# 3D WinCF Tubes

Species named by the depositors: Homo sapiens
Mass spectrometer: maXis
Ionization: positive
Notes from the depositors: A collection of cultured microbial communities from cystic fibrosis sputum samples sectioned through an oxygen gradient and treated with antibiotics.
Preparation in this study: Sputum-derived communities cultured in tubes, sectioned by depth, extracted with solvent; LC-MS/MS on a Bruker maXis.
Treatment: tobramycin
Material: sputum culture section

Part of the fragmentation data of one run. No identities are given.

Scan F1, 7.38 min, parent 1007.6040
peak_mz    Int. [%]
---------------------
249.159    14
481.340    14
482.324    21
513.091    15
522.377    15
524.371    75
525.376    36
526.286    100
526.408    15
527.291    18
546.350    19
547.362    12
568.452    14
662.237    13
726.648    13
751.130    10
771.246    11
772.649    15
912.471    14
944.653    14
992.484    11
1007.597   22

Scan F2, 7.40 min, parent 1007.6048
peak_mz    Int. [%]
---------------------
104.106    9
184.073    12
336.211    6
370.210    8
469.321    5
482.322    8
492.794    6
506.358    16
524.369    100
525.370    29
526.288    17
526.370    11
527.278    8
546.349    9
552.325    6
709.960    5
724.349    6
783.371    6
825.615    6
874.520    6
880.061    6
943.992    5

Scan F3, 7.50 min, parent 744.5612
peak_mz    Int. [%]
---------------------
134.095    9
158.953    8
184.015    7
184.072    100
185.078    7
186.084    7
200.128    7
256.890    7
265.256    8
268.110    7
282.279    10
308.290    12
339.289    9
468.332    7
600.786    7
601.524    16
603.534    14
604.534    7
605.549    17
606.541    11
607.573    7
727.832    7

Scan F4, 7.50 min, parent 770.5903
peak_mz    Int. [%]
---------------------
83.025     11
109.099    11
123.114    10
151.937    12
184.072    100
185.076    11
192.004    16
264.273    10
331.153    11
362.010    10
483.335    10
491.366    10
512.330    11
562.552    16
574.568    11
592.554    11
603.537    10
626.509    13
627.523    17
629.079    10
638.242    11
767.436    10

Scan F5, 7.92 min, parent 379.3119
peak_mz    Int. [%]
---------------------
119.083    8
119.102    7
135.008    9
135.087    8
146.101    7
146.992    7
163.204    7
164.933    8
182.081    9
183.091    7
184.072    15
195.089    7
210.106    6
237.139    9
264.263    8
265.159    7
274.247    6
306.128    7
318.216    9
321.850    8
343.209    6
379.309    100

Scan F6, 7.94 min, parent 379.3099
peak_mz    Int. [%]
---------------------
87.113     6
133.109    7
140.048    5
156.056    6
181.098    7
182.081    16
183.091    6
188.158    5
195.089    12
196.096    6
237.129    7
251.161    6
262.257    6
281.167    4
289.241    5
331.178    7
335.184    5
345.193    4
348.235    8
352.164    5
373.210    8
379.311    100

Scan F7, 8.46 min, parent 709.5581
peak_mz    Int. [%]
---------------------
142.024    14
184.073    100
185.075    36
287.955    11
309.934    12
336.919    18
350.216    16
353.265    90
354.265    19
355.277    12
359.733    17
360.246    13
379.282    54
379.368    20
380.283    22
466.308    13
565.550    12
566.560    11
577.507    12
673.534    14
690.410    13
706.497    12

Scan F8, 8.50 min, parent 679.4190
peak_mz    Int. [%]
---------------------
131.085    2
149.060    2
173.118    3
182.055    2
184.074    5
264.266    6
267.124    4
268.128    3
282.272    2
286.345    3
324.185    4
325.197    4
338.081    2
349.220    2
378.364    3
379.244    2
434.200    2
551.318    4
561.488    5
651.437    3
664.434    2
679.418    100

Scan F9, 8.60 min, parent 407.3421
peak_mz    Int. [%]
---------------------
63.913     4
78.900     3
95.082     3
121.067    3
123.079    4
135.112    4
145.051    4
177.071    3
182.082    22
183.091    3
184.071    12
195.092    4
209.111    3
264.267    4
264.318    3
265.276    5
285.104    3
292.292    3
335.858    4
358.076    4
360.344    4
407.341    100

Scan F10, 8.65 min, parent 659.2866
peak_mz    Int. [%]
---------------------
89.061     4
98.978     4
136.062    6
146.980    5
164.110    4
267.124    10
278.279    4
296.114    4
338.022    4
370.157    4
391.152    6
394.088    7
527.187    5
561.484    6
561.539    4
582.242    6
583.249    7
584.253    4
638.302    8
639.308    12
640.318    6
659.289    100

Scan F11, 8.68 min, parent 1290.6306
peak_mz    Int. [%]
---------------------
118.085    6
403.463    5
581.254    5
603.532    5
632.479    6
637.307    100
637.420    6
638.306    34
639.309    20
639.432    6
653.061    6
653.427    7
654.325    34
654.384    6
655.333    7
659.286    45
659.365    6
659.477    5
660.278    6
709.490    5
851.647    6
1147.436   7

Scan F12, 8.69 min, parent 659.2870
peak_mz    Int. [%]
---------------------
84.049     4
91.053     4
177.110    4
182.124    4
184.071    6
241.058    4
322.011    3
339.026    4
342.146    5
369.304    4
390.716    5
391.160    5
393.090    5
415.170    5
471.119    6
544.305    4
582.239    5
583.250    16
636.174    4
639.306    13
640.316    4
659.286    100

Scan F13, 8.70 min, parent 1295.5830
peak_mz    Int. [%]
---------------------
276.035    14
332.867    14
337.269    15
637.299    20
638.298    17
640.337    15
659.283    100
659.553    13
660.294    44
677.269    15
708.659    14
725.565    19
746.522    13
749.866    16
756.558    16
769.282    12
782.568    18
783.545    13
786.736    17
822.586    12
869.567    12
1094.074   13

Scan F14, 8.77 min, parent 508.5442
peak_mz    Int. [%]
---------------------
88.077     7
107.084    9
112.860    6
117.108    7
156.017    6
184.072    9
185.074    8
189.084    6
191.129    9
204.068    5
213.163    5
249.068    6
256.265    13
257.262    5
270.321    5
282.245    5
284.291    11
337.266    5
394.845    6
493.540    5
505.339    6
508.546    100

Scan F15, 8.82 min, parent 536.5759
peak_mz    Int. [%]
---------------------
81.066     13
133.079    16
187.105    14
205.191    14
224.105    17
256.265    17
264.269    21
266.290    14
282.276    48
283.285    13
284.297    24
290.189    13
321.319    15
397.364    67
397.429    15
398.367    30
428.750    15
445.343    15
492.300    14
521.563    14
522.522    14
536.576    100

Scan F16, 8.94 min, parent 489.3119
peak_mz    Int. [%]
---------------------
90.118     13
109.106    9
125.072    12
136.059    10
136.077    11
143.106    10
155.083    8
157.054    10
165.051    9
165.076    10
184.070    10
192.064    9
200.067    9
211.096    11
239.130    12
303.088    12
319.153    9
327.129    8
375.338    7
421.329    10
471.340    8
489.314    100

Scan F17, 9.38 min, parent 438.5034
peak_mz    Int. [%]
---------------------
69.986     12
97.099     10
145.046    11
149.096    14
163.024    9
165.125    9
184.072    9
240.112    8
241.037    9
282.256    8
295.318    11
309.165    9
312.319    20
315.157    8
322.279    10
340.325    8
366.320    8
377.290    10
379.238    9
409.201    10
422.330    11
438.500    100

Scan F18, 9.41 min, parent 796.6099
peak_mz    Int. [%]
---------------------
136.057    9
146.980    8
184.073    100
186.071    7
204.086    13
406.239    8
545.230    7
570.208    8
589.541    7
592.329    7
602.581    7
607.564    7
618.584    15
653.534    10
654.567    9
655.562    18
656.572    8
735.576    11
780.563    9
782.582    8
794.609    14
796.606    25

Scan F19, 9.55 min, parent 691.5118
peak_mz    Int. [%]
---------------------
110.069    11
138.107    9
146.116    11
173.117    8
184.072    36
184.226    9
204.090    15
217.005    9
232.139    8
244.030    10
264.279    11
302.086    8
311.276    8
339.281    8
353.233    14
392.246    9
516.681    10
578.506    8
593.447    9
635.503    8
688.473    9
691.515    100

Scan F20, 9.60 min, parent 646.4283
peak_mz    Int. [%]
---------------------
101.078    24
110.071    29
171.099    26
223.201    23
231.077    24
264.268    30
272.224    22
274.144    35
280.151    42
282.162    24
320.148    34
389.209    33
472.287    32
474.288    23
534.305    38
584.399    27
586.417    26
589.362    24
643.456    38
644.415    100
644.518    47
646.425    85

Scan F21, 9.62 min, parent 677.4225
peak_mz    Int. [%]
---------------------
99.042     11
132.098    8
162.096    11
193.118    9
233.228    9
282.900    10
323.104    10
326.284    9
348.062    9
405.326    9
495.257    19
505.276    26
506.276    9
507.191    8
533.418    13
551.333    28
562.322    12
607.387    17
617.396    9
663.460    14
675.518    12
677.424    100

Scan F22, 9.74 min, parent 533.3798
peak_mz    Int. [%]
---------------------
138.102    19
171.021    19
183.059    22
195.096    17
213.026    17
218.169    20
236.130    19
248.243    17
252.268    17
265.276    20
280.265    16
284.292    71
286.314    19
311.191    19
361.185    19
461.239    17
491.255    17
495.299    25
530.531    44
531.389    37
531.529    18
533.377    100

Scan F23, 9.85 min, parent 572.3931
peak_mz    Int. [%]
---------------------
119.046    5
121.066    8
175.110    11
202.124    30
203.106    6
203.127    9
220.135    11
230.120    6
231.121    7
248.128    27
249.131    6
266.141    27
288.120    9
317.173    7
400.247    19
458.299    5
460.264    39
461.267    7
512.372    18
513.375    7
569.589    5
572.391    100

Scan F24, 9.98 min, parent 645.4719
peak_mz    Int. [%]
---------------------
133.096    11
137.088    8
166.084    9
175.146    10
227.127    12
227.205    9
259.209    9
263.132    13
264.266    17
265.271    9
280.263    10
282.139    9
292.344    10
319.275    9
331.690    8
333.201    14
335.226    9
341.162    8
343.321    9
391.259    11
451.415    9
645.474    100

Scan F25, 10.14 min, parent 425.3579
peak_mz    Int. [%]
---------------------
112.120    8
123.116    11
161.014    12
171.111    11
185.888    11
243.098    6
256.264    10
264.266    14
283.137    12
324.379    17
340.355    9
343.378    6
367.178    10
369.150    13
371.162    14
406.438    9
423.128    11
423.386    6
425.359    100

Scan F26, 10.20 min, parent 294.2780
peak_mz    Int. [%]
---------------------
98.055     13
107.057    11
110.068    9
145.075    13
160.083    11
181.133    13
195.087    6
197.108    10
209.113    11
214.110    10
215.123    11
218.099    9
226.130    9
231.095    10
233.954    10
236.090    5
236.154    13
237.114    9
239.090    12
254.141    10
294.277    100

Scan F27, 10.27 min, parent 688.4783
peak_mz    Int. [%]
---------------------
221.145    13
233.080    26
233.112    13
251.090    61
252.094    16
257.078    13
257.106    13
260.172    18
262.141    19
269.101    79
307.165    15
308.151    13
325.165    26
326.178    16
516.330    20
576.349    17
628.482    14
629.459    16
631.423    14
631.475    17
686.457    53
688.476    100

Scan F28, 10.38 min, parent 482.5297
peak_mz    Int. [%]
---------------------
125.108    12
147.112    12
155.008    14
177.111    11
177.169    14
203.146    11
227.253    23
228.264    11
242.279    15
255.286    23
270.328    12
282.320    12
310.354    13
336.146    13
336.353    32
336.405    11
417.401    15
464.514    22
478.331    13
478.388    13
480.546    64
482.530    100

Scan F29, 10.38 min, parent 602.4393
peak_mz    Int. [%]
---------------------
103.968    15
124.087    19
125.086    13
133.070    13
161.060    32
162.061    15
179.069    35
181.091    15
197.078    19
207.064    43
208.070    17
225.074    100
226.074    23
281.138    35
337.202    24
377.190    19
395.279    13
490.312    14
493.282    16
545.383    20
600.428    20
602.440    79

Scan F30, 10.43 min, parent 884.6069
peak_mz    Int. [%]
---------------------
131.069    5
184.073    10
193.113    4
233.018    4
248.127    4
283.023    5
305.984    12
306.998    5
307.977    6
320.849    4
344.105    4
429.339    5
462.260    4
489.327    5
603.523    4
606.569    4
815.594    5
849.693    5
870.581    5
882.476    4
882.526    4
884.606    100

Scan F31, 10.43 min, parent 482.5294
peak_mz    Int. [%]
---------------------
101.060    19
146.082    13
193.104    13
209.191    15
226.252    14
229.135    12
243.260    13
254.285    22
255.286    12
256.269    19
258.268    15
283.325    15
287.321    11
336.359    13
361.216    13
364.317    12
381.152    15
438.382    14
464.515    32
465.544    13
480.549    100
482.528    57

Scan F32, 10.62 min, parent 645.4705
peak_mz    Int. [%]
---------------------
112.074    9
126.077    9
135.082    8
164.079    9
215.182    8
235.061    9
253.072    8
255.084    9
262.264    8
264.275    21
312.259    9
313.271    14
333.204    10
334.212    12
336.216    8
389.237    16
392.254    10
494.566    9
507.378    13
535.337    8
549.493    10
645.470    100

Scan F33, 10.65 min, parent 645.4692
peak_mz    Int. [%]
---------------------
127.155    10
141.123    11
155.068    9
175.151    9
177.111    14
225.232    10
235.062    10
262.229    11
262.251    17
282.283    10
313.270    12
333.208    11
335.219    12
352.329    9
389.229    16
391.253    17
418.352    11
508.368    9
536.340    19
591.377    10
643.534    10
645.469    100

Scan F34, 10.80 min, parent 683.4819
peak_mz    Int. [%]
---------------------
186.143    14
221.130    13
238.073    14
249.127    18
264.021    16
305.246    13
305.283    14
313.273    14
339.280    13
398.253    17
412.759    13
449.358    13
465.334    14
469.350    15
576.461    15
615.495    100
615.571    18
616.502    76
617.566    16
636.499    16
680.485    14
681.546    14

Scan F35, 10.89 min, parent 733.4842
peak_mz    Int. [%]
---------------------
89.059     11
106.050    10
133.094    11
184.073    100
185.081    15
185.989    10
205.160    9
209.114    11
246.921    10
246.955    10
265.247    9
279.084    21
297.135    9
317.125    12
353.167    12
408.731    10
421.280    10
503.362    10
591.520    9
615.496    13
730.524    12
733.488    77

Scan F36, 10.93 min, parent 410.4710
peak_mz    Int. [%]
---------------------
178.165    5
181.112    4
184.075    6
184.231    7
214.253    7
241.175    7
242.278    10
256.065    7
266.290    8
282.747    6
284.126    5
298.359    7
299.311    5
392.081    7
393.294    5
396.209    5
408.341    8
410.470    100

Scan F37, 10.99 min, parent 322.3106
peak_mz    Int. [%]
---------------------
84.053     9
97.051     10
105.066    10
110.057    16
110.096    10
123.082    10
164.041    7
180.140    11
186.158    11
187.116    7
202.229    9
210.182    8
214.114    11
225.133    7
238.111    9
239.195    7
252.083    9
279.139    13
282.116    8
286.170    9
320.160    6
322.312    100

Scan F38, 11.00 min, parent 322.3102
peak_mz    Int. [%]
---------------------
97.053     8
98.053     8
110.060    18
111.060    9
112.063    8
124.081    9
154.116    9
156.052    6
173.167    8
174.102    6
180.147    7
193.077    9
213.113    7
233.899    6
236.108    8
266.131    11
279.144    7
282.312    6
292.146    7
296.323    8
320.178    8
322.309    100

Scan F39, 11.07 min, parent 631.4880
peak_mz    Int. [%]
---------------------
90.975     12
127.056    16
132.092    16
133.084    25
155.102    17
155.183    13
156.136    13
157.021    12
158.960    14
168.062    11
181.082    15
231.122    11
249.158    12
319.221    16
341.168    12
360.154    12
415.979    12
437.241    15
545.371    12
613.495    22
629.476    42
631.494    100

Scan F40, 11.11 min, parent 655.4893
peak_mz    Int. [%]
---------------------
109.101    15
121.104    11
184.077    16
202.972    11
231.007    12
243.204    16
272.991    12
282.271    11
283.241    12
286.219    12
319.229    14
335.259    19
336.327    11
339.296    11
479.413    11
481.273    15
495.391    16
522.984    14
588.531    29
588.641    12
590.533    11
655.486    100

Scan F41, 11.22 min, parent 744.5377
peak_mz    Int. [%]
---------------------
184.071    11
187.073    10
233.082    12
251.091    56
251.136    11
251.164    10
252.093    12
269.100    100
270.104    10
309.155    10
311.114    10
465.247    10
575.350    11
601.511    10
603.512    10
605.545    19
615.501    10
687.475    18
740.653    10
742.525    13
742.644    11
744.535    43

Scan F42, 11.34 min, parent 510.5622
peak_mz    Int. [%]
---------------------
97.103     11
216.921    10
222.075    10
227.260    12
228.233    12
236.238    32
252.267    16
254.291    23
256.265    22
264.270    42
265.271    17
282.315    19
284.297    23
388.658    13
461.519    10
464.522    17
468.218    12
469.370    10
492.557    11
508.545    83
508.581    31
510.559    100

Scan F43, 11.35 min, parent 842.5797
peak_mz    Int. [%]
---------------------
110.101    12
115.076    11
147.132    13
184.070    11
215.192    11
222.870    12
264.275    16
307.309    11
320.246    15
328.152    14
329.165    11
330.717    11
349.133    11
364.174    15
377.882    10
439.917    12
548.444    11
615.481    12
739.428    17
778.848    11
840.601    19
842.579    100

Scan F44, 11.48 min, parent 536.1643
peak_mz    Int. [%]
---------------------
147.065    26
149.044    31
167.055    24
224.064    10
239.098    18
262.256    16
263.253    10
280.267    10
281.053    29
282.279    21
282.314    9
299.063    100
299.305    22
300.059    34
300.305    12
301.063    24
359.030    12
415.036    36
416.037    26
417.035    17
503.104    12
534.558    11

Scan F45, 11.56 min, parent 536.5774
peak_mz    Int. [%]
---------------------
104.013    14
149.041    14
158.968    14
167.057    16
252.872    17
256.261    14
262.251    40
264.264    14
265.020    14
281.052    24
281.288    20
282.278    100
283.289    26
284.294    14
296.343    17
299.055    14
299.304    36
344.975    15
415.035    17
416.041    21
534.559    19
536.582    98

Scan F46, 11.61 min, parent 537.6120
peak_mz    Int. [%]
---------------------
90.977     21
134.999    20
162.046    19
164.008    19
230.993    19
234.170    23
237.121    18
257.276    18
258.163    19
264.263    30
281.292    30
282.277    100
282.343    19
283.284    22
284.339    20
295.882    18
299.067    20
299.299    31
340.373    19
368.106    18
482.484    19
537.616    50

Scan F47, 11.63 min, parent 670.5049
peak_mz    Int. [%]
---------------------
134.971    10
158.961    9
161.140    8
204.014    9
236.091    9
239.094    10
251.150    9
256.967    10
264.267    8
274.295    12
285.280    9
351.237    9
362.866    9
446.261    12
558.380    23
559.380    12
575.504    11
640.873    10
666.592    12
668.607    12
668.690    9
670.503    100

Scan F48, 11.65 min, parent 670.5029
peak_mz    Int. [%]
---------------------
133.105    13
162.051    13
169.124    14
215.994    12
277.125    12
277.213    12
279.245    14
302.045    12
337.279    15
433.201    12
446.241    17
482.515    12
502.441    14
526.407    13
558.373    23
558.469    12
559.382    12
575.499    21
575.991    12
666.687    16
667.401    12
670.500    100

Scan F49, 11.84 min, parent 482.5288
peak_mz    Int. [%]
---------------------
100.077    10
131.110    9
162.046    11
164.920    11
192.012    9
198.218    11
226.254    19
227.253    8
228.227    11
229.108    9
240.268    11
242.291    11
254.282    28
258.276    30
282.314    9
284.289    11
334.297    10
395.406    9
464.516    19
465.527    22
480.548    74
482.529    100

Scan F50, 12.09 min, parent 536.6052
peak_mz    Int. [%]
---------------------
89.059     10
101.060    11
152.111    10
154.133    10
194.100    9
231.183    10
233.161    11
235.101    9
236.209    10
250.255    10
282.281    25
282.311    14
283.287    11
284.328    11
285.295    14
299.314    11
325.365    9
327.247    9
379.279    10
382.373    10
534.586    14
536.608    100

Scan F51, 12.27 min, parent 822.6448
peak_mz    Int. [%]
---------------------
138.971    8
157.100    11
184.071    17
227.125    9
243.941    9
259.007    7
292.201    10
309.253    11
311.116    8
353.166    9
366.168    7
419.977    7
453.864    9
484.325    9
519.153    10
597.475    8
628.629    7
646.608    7
689.656    9
720.304    7
820.532    8
822.645    100

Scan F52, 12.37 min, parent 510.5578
peak_mz    Int. [%]
---------------------
131.041    11
156.183    11
174.055    11
244.303    11
254.245    13
254.283    17
258.279    17
268.295    12
281.918    11
282.277    28
282.314    17
283.264    12
283.315    13
286.327    12
287.314    15
311.317    20
381.792    11
492.542    37
494.242    13
506.073    12
508.578    97
510.560    100

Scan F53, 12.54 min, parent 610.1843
peak_mz    Int. [%]
---------------------
147.065    23
149.044    30
167.054    17
221.083    39
222.095    17
223.086    16
239.091    46
266.999    23
281.050    16
285.009    82
286.004    20
287.003    19
299.060    64
300.062    16
301.049    16
355.068    100
356.071    64
357.066    21
400.986    18
415.035    20
418.992    33
607.525    17

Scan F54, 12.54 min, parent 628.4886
peak_mz    Int. [%]
---------------------
161.076    7
190.009    7
216.929    7
221.163    7
243.007    6
257.199    7
313.273    6
317.876    7
321.313    8
445.848    6
482.523    6
542.481    8
560.499    100
560.572    7
560.625    7
561.503    55
561.587    7
562.513    17
593.525    6
625.640    6
626.437    7
626.515    6

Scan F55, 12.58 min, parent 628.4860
peak_mz    Int. [%]
---------------------
158.963    3
245.217    3
314.270    3
560.499    100
561.501    32
562.503    17
576.517    3

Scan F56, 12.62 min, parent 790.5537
peak_mz    Int. [%]
---------------------
124.996    17
125.055    16
158.969    22
183.208    17
184.073    100
185.074    30
201.092    18
213.074    16
297.096    29
443.250    40
466.284    17
510.206    16
560.502    38
562.517    16
605.561    22
606.591    19
666.506    17
725.558    17
735.572    17
748.504    16
786.597    21
790.560    51

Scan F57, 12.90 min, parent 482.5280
peak_mz    Int. [%]
---------------------
114.097    6
133.086    6
170.063    7
177.063    4
228.270    5
230.248    4
239.099    5
240.269    5
242.279    6
254.279    16
255.277    5
257.269    6
258.284    5
282.326    8
283.318    11
306.211    5
395.441    5
463.488    5
464.515    13
480.548    100
480.777    5
482.529    46

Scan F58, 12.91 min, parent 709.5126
peak_mz    Int. [%]
---------------------
164.031    14
185.074    12
212.997    12
251.039    14
399.929    13
428.026    13
495.266    29
496.265    12
497.271    12
518.553    16
551.330    68
552.332    36
563.043    13
577.516    12
607.395    82
608.394    56
609.472    13
663.450    100
664.457    36
665.451    16
705.530    13
707.455    14

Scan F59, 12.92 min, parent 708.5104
peak_mz    Int. [%]
---------------------
164.021    10
184.074    12
284.082    9
319.302    11
410.050    10
439.197    15
495.266    52
496.266    26
497.263    11
551.201    9
551.328    86
552.330    45
553.344    17
607.391    100
607.459    15
608.396    54
609.391    20
663.454    81
664.460    39
665.465    10
704.523    14
705.520    12

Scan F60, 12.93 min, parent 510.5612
peak_mz    Int. [%]
---------------------
85.082     12
208.008    11
228.862    14
252.231    11
254.258    16
254.284    19
255.286    14
256.262    13
268.297    13
270.315    12
282.324    28
296.330    13
314.335    12
454.506    12
464.525    13
469.378    11
492.550    23
493.554    11
494.561    12
507.469    11
508.579    75
510.559    100

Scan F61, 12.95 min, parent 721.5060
peak_mz    Int. [%]
---------------------
175.150    6
240.235    6
431.092    5
495.267    9
513.154    6
542.500    6
551.331    8
552.341    11
577.508    12
578.528    6
605.558    9
607.392    11
608.402    9
609.390    6
623.492    8
663.451    14
666.482    8
685.433    100
685.545    6
718.797    6
719.444    14
721.509    10

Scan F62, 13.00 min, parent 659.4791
peak_mz    Int. [%]
---------------------
155.017    9
282.268    8
319.206    8
322.199    9
341.336    10
349.304    8
363.178    8
383.138    14
405.052    10
439.202    12
440.193    11
495.264    100
496.275    17
516.512    9
551.325    86
552.327    14
572.590    7
591.489    15
592.494    11
607.387    37
626.577    7
656.543    8

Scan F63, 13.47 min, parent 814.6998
peak_mz    Int. [%]
---------------------
98.982     9
125.034    10
140.979    11
184.072    100
185.071    13
203.024    11
204.079    13
261.942    15
263.234    12
332.936    10
335.334    11
337.284    11
384.739    13
437.301    10
462.842    10
502.831    9
506.842    9
588.734    12
609.824    9
682.712    10
745.512    8
799.444    9
